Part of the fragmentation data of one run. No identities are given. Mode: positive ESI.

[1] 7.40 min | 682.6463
647.5991 100
395.3499 72
327.2888 38
648.6028 21
383.3553 21
313.2679 17
664.6564 17
409.3626 17
95.0834 16
353.2977 15
369.3380 14
299.2524 13
332.3127 13
665.4540 11
328.2893 8
648.4995 7
367.3247 5
665.6664 5

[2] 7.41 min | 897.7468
897.7467 100
69.0351 14
184.0716 10
641.5058 9
293.1179 9
601.5236 6
723.5783 6
278.2179 6
604.5385 6
615.4921 6
839.6954 5
614.4896 5
613.4843 4
647.4919 4
577.5285 3

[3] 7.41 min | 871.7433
184.0726 100
871.7458 51
577.5152 30
86.0982 18
691.6660 16
185.0756 15
123.1144 15
277.2159 14
615.5050 12
589.4746 11
109.0995 10
259.2049 9
673.6674 9
159.1122 9
552.5027 9
616.4911 8
357.0654 8
551.4996 7
591.9433 7
279.2330 7
853.7418 6
575.5000 5
413.4125 4
563.5145 4
578.5251 4
643.5265 4

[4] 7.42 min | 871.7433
871.7308 100
853.7352 37
577.5127 35
551.4946 34
615.5013 25
691.6820 12
673.6733 10
427.2845 5

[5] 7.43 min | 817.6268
184.0734 100
186.0764 20
282.2741 18
547.4749 16
185.0762 13
383.3724 12
383.2767 11
431.2590 8
221.0827 7
355.0743 7
281.0500 6
295.1067 6
311.2095 5

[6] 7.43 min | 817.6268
817.6173 100
184.0736 38
357.0661 17
372.0997 12
445.1189 8
563.4106 7
356.0735 5
383.3732 4
676.5536 3

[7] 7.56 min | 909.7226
909.7178 100
430.0867 24
892.7039 23
893.7316 18
621.4730 17
355.0734 16
593.4886 12
241.1907 12
580.5385 11

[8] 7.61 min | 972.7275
68.0574 100
627.5268 99
117.0678 93
675.5204 89
283.2112 85
617.4927 57
203.1759 51
135.1070 49
676.5461 37
384.2649 35
657.5921 31
656.5721 20
313.2725 16
132.0866 15

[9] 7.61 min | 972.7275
675.5339 100
937.8163 98
601.5051 85
599.5001 80
627.5330 69
239.1756 69
955.7413 47
674.5877 45
673.5724 41
972.7187 40
287.2350 38
889.1448 33
121.0534 29
938.8305 20

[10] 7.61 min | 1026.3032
355.0700 100
429.0893 63
445.1196 54
281.0515 42
430.0864 25
371.1011 24
612.7510 20
356.0702 20
297.0849 19
136.0847 16
223.0615 13
341.0182 10
503.1111 8
1009.7746 8
282.0574 7
295.1117 6
328.3453 5
446.1144 4
372.0968 4
577.1259 3
415.0348 2

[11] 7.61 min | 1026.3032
371.1007 100
355.0675 91
223.0658 55
445.1187 30
429.0911 29
281.0525 24
503.1012 24
372.0976 24
356.0627 22
100.1099 19
297.0797 10
725.1594 10
446.1253 7
673.6040 6
430.6532 5

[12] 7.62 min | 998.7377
122.0529 100
998.7295 35
93.0686 34
149.0931 29
312.2400 29
652.5331 25
623.4874 23
243.2104 17
700.5399 11
980.7985 9
121.0544 7

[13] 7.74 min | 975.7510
628.5407 100
678.5488 98
654.5601 93
184.1039 86
600.5068 85
121.0504 76
657.5832 62
620.4738 60
407.3132 50
647.5457 42
940.7890 39
677.5433 39
676.5999 37
419.3080 28
518.4338 26
313.2378 23
958.8039 22
870.7252 15
841.7086 12
646.5029 12

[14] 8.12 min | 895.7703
579.5287 100
67.0553 90
567.5322 62
577.5146 58
895.7714 52
622.5783 38
878.7263 35
593.5510 31
710.4607 30
187.1134 28
596.5635 25
594.5545 24
595.5583 12

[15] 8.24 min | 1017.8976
1017.8864 100
737.6767 25
692.5004 12
795.6833 12
587.2537 10
705.3645 10
688.6368 9
355.3355 8
896.7784 4

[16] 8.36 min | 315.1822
315.1794 100
212.2006 96
269.1418 7

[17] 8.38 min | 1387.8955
355.0672 100
207.0319 46
429.0853 36
503.1035 33
369.1230 30
356.0686 30
371.1005 28
445.1187 21
705.5760 19
295.1052 19
221.0845 18
266.9977 18
594.6535 17
74.0495 17
73.0449 16
682.1257 15
281.0492 14
437.1041 12
297.0857 10
489.0555 9
430.0860 9
631.6648 9
964.2452 8
705.1894 7
135.0823 6
1185.2996 6
577.1298 6
779.6986 5
223.0658 3

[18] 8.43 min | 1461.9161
221.0825 100
355.0687 83
429.0893 46
266.9957 38
295.0999 30
577.1250 24
467.0962 19
503.1012 19
1000.7681 17
183.1002 14
519.6317 14
369.1275 12
281.0531 12
282.0511 12
431.0848 11
475.9987 11
222.0892 10
356.0670 9
557.1450 9
445.1125 8
511.6176 8
631.1631 7
109.0265 6
742.1970 6
436.1185 4
430.0932 3

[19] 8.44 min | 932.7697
270.3168 100
633.5843 12
577.5174 12
631.5613 11
605.5535 6
673.6522 5
932.7744 5
281.2269 4
635.5827 4
321.1865 4
848.5010 3
65.9842 3
632.5624 3
338.2828 3
265.2622 2
686.5932 2
660.8280 2
634.5804 2
606.5657 1

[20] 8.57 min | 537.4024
73.0655 100
281.1754 61
209.1158 55
135.0798 53
214.1654 28
118.0915 18
217.1904 18
103.0745 11
349.2391 11
223.0601 8
189.1646 8
177.1613 8
96.0891 8
281.0525 7
415.3224 7
347.2739 6
481.3828 4

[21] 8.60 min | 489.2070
489.2015 100
119.0843 31
447.3817 30

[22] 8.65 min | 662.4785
551.3298 100
607.3909 95
495.2646 47
439.2028 16
175.1149 9
505.3081 5
209.1135 4
178.1150 3
133.0904 1
299.3457 1

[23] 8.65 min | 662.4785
607.3917 100
551.3312 55
439.2004 20
523.3574 13
645.3351 9
561.0427 7
495.2565 7

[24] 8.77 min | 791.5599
651.5307 100
650.5201 43
130.1561 27
223.1335 21
631.2593 11
773.6152 9
608.3204 9
491.2790 7
686.6551 5

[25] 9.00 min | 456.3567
187.0344 100
85.0263 88
267.9951 79
261.1297 64
318.0839 57
115.0750 46
370.2477 41
298.3458 40
229.0797 39
325.2091 25
191.0302 24

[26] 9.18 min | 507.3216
209.1176 100
73.0645 65
251.1652 54
100.1103 19
160.0815 11

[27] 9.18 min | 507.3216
209.1162 100
251.1625 91
60.0515 40
475.3180 19
135.0771 18
173.0957 18
135.1163 15
449.2532 15
283.1733 9
447.3459 5

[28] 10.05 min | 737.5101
76.0753 100
737.5023 58
511.2217 28
720.3836 26
721.3919 20
570.2909 19
487.2422 5

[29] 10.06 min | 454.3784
227.0831 100
183.0989 36
317.1698 27
137.1281 19
395.0503 17
419.2990 16
199.1658 11
366.1803 10
209.1174 7
437.1380 5

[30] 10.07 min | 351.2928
195.1226 100
89.0608 43
133.0868 20
177.1117 13
335.2741 10
151.0950 6
269.2233 5

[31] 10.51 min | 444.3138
144.0907 100
103.0362 65
368.1952 61

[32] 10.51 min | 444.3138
197.0777 100
338.1311 87
76.0746 50
103.0358 30

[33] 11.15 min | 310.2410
107.0476 100
221.1554 36
81.0686 12
149.0555 10
163.1126 5

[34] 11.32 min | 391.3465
149.0232 100
355.2274 27
108.0490 15
363.9501 11
309.9047 10
91.0545 9

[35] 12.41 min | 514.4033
100.1138 100
251.1823 44
143.0148 31
101.1145 20
331.2267 16
384.7437 9

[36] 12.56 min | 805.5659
122.0578 100
414.8333 64
107.0890 51
71.0856 31
676.8300 17
788.8254 12

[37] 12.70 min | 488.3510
247.1657 100
299.3506 46
453.2252 16

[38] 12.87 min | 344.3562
267.0783 100
284.2955 63
285.3001 63
135.0796 48
198.1215 25
317.6683 25
240.2303 24

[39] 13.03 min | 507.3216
209.1161 100
73.0659 45
135.0779 44
271.3121 29
151.0744 29
75.0546 25
230.2493 24
267.1618 8
298.3438 6

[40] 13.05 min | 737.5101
76.0752 100
737.5079 28
229.0806 17
183.1050 12
227.0816 11
607.3918 5

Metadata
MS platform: 6560 Q-TOF LC/MS
Study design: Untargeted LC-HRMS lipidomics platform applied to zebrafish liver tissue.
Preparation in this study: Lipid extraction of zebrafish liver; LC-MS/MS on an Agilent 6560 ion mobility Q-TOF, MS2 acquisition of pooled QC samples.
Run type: pooled QC
Dataset: Lipidomics of zebrafish liver tissues
Keywords: lipidomics
